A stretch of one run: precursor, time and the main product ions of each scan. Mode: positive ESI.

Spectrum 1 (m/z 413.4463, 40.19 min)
377.434 11
357.338 19
355.359 22
351.417 10
326.355 11
302.293 12
301.200 100
287.291 23
268.306 9
171.106 15

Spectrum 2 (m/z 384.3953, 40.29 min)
342.332 19
327.376 11
326.303 10
324.366 8
323.392 52
311.203 14
310.328 100
272.220 18
175.111 18
170.150 10

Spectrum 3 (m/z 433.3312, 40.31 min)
415.481 12
307.233 62
293.170 100
289.102 74
275.088 92
148.973 17
141.049 99
127.047 92
99.122 17
85.035 64

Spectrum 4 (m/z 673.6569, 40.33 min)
348.323 25
215.107 20
184.073 100

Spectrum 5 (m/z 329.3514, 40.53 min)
311.280 12
284.104 10
269.191 11
255.059 8
252.992 100
250.989 42
209.109 11
197.147 9
176.981 10
175.080 17

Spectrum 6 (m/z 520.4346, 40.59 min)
465.825 49
313.255 51
207.852 50
171.137 83
133.087 100
132.088 47
128.954 87

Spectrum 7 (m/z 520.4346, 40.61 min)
512.160 18
503.513 100
502.685 88
492.457 9
484.555 15
463.483 9
462.474 9
435.302 11
408.468 32
407.455 9

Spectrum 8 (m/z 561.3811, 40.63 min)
544.492 34
543.632 100
542.766 32
525.755 41
517.541 23
503.490 43
498.713 22
475.702 19
449.432 33
448.388 26

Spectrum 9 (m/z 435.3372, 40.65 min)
417.403 100
377.317 47
375.400 19
295.160 17
294.210 14
291.230 19
277.248 26
276.164 30
141.127 27
127.106 17

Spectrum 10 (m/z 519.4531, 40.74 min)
510.784 7
504.530 13
501.459 30
463.393 5
447.458 6
407.364 100
406.351 65
405.433 12
365.404 13
364.356 5

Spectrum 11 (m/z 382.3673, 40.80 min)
365.325 14
364.426 100
354.406 27
346.424 11
340.353 9
336.389 7
323.672 7
321.326 9
137.110 9
125.096 5

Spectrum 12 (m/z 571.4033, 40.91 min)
562.973 51
554.644 78
553.573 100
552.755 34
535.511 17
513.581 27
512.089 18
511.388 34
372.237 15
371.315 17

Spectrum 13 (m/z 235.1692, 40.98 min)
217.246 51
193.084 9
179.134 19
175.106 8
163.183 5
151.056 9
135.024 6
123.025 11
118.019 100
113.107 8

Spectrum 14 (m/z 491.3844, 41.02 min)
483.009 9
474.435 21
473.484 100
455.397 10
449.356 6
433.376 22
431.451 21
430.437 6
327.392 5
178.987 5

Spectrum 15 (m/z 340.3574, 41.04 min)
296.225 100
270.295 39
266.292 37
256.230 32
248.866 54
150.828 33
149.104 36
134.015 32
132.077 27
127.172 33

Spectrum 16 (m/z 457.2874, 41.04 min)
457.284 100
401.224 40
345.161 5
330.176 3
329.171 2
316.160 3
315.155 2
203.140 2
171.112 2

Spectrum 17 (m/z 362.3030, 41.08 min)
350.903 71
344.332 100
310.833 88
284.323 78
275.136 79
247.107 62
241.267 68
240.774 69
212.828 83
109.112 73

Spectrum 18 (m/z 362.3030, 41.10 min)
344.416 100
321.175 28
319.178 19
306.098 53
305.239 21
302.085 34
280.192 21
266.203 18
251.158 76
157.005 24

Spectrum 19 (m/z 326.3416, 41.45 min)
309.227 29
308.332 70
282.273 18
280.206 19
267.165 22
266.112 10
250.972 100
214.190 21
175.007 15
85.078 20

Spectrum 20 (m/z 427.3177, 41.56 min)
409.421 47
367.326 13
315.261 19
307.378 27
287.327 21
269.193 100
217.156 47
203.131 10
185.125 21
129.015 14

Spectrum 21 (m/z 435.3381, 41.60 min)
417.429 100
309.195 24
291.182 51
290.195 53
277.203 32
276.244 40
142.072 32
141.109 40
127.031 35
85.044 29

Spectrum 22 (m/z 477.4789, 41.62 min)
460.460 40
459.444 100
441.484 11
421.315 10
419.344 17
417.373 14
403.478 12
268.309 17
239.200 9
207.075 17

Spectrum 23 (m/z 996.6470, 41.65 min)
978.919 100
960.888 18
937.875 29
911.781 65
856.723 32
854.722 37
816.778 19
814.040 16
574.420 13
541.269 14

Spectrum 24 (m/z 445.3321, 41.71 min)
429.785 10
429.078 100
427.468 30
389.326 6
307.215 71
305.208 17
289.136 15
287.206 16
141.119 18
139.142 33

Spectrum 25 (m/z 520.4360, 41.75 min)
503.522 100
502.542 44
485.651 5
475.550 10
474.669 5
462.459 8
460.302 12
457.506 4
349.237 6
176.993 5

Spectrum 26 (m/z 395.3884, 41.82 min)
379.339 20
378.403 100
368.434 8
338.408 19
326.380 7
268.304 44
129.042 12
110.935 9

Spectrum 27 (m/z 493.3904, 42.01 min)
482.451 4
476.496 7
475.467 100
448.340 20
435.387 13
433.451 17
377.325 5
293.175 4
275.297 5
270.171 5

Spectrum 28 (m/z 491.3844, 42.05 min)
482.917 69
474.451 34
473.014 56
445.519 30
435.224 78
431.439 100
417.479 24
401.474 21
392.420 22
363.355 19

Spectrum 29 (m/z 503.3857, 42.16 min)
494.979 8
492.739 7
486.449 42
485.492 100
457.440 14
447.420 10
435.385 7
415.204 11
281.103 13
123.030 7

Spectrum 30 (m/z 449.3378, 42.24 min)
432.428 7
431.403 100
413.477 19
393.365 11
391.392 9
389.406 8
383.425 8
321.100 8
193.084 7
123.026 16

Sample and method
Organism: Homo sapiens
Mass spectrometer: LTQ Orbitrap Velos
Preparation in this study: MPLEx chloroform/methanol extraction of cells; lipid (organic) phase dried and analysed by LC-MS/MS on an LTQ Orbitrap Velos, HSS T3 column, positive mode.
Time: 0 h
Treatment: icMERS-CoV infection
Method: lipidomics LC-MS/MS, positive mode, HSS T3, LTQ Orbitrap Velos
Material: primary lung fibroblasts
Dataset: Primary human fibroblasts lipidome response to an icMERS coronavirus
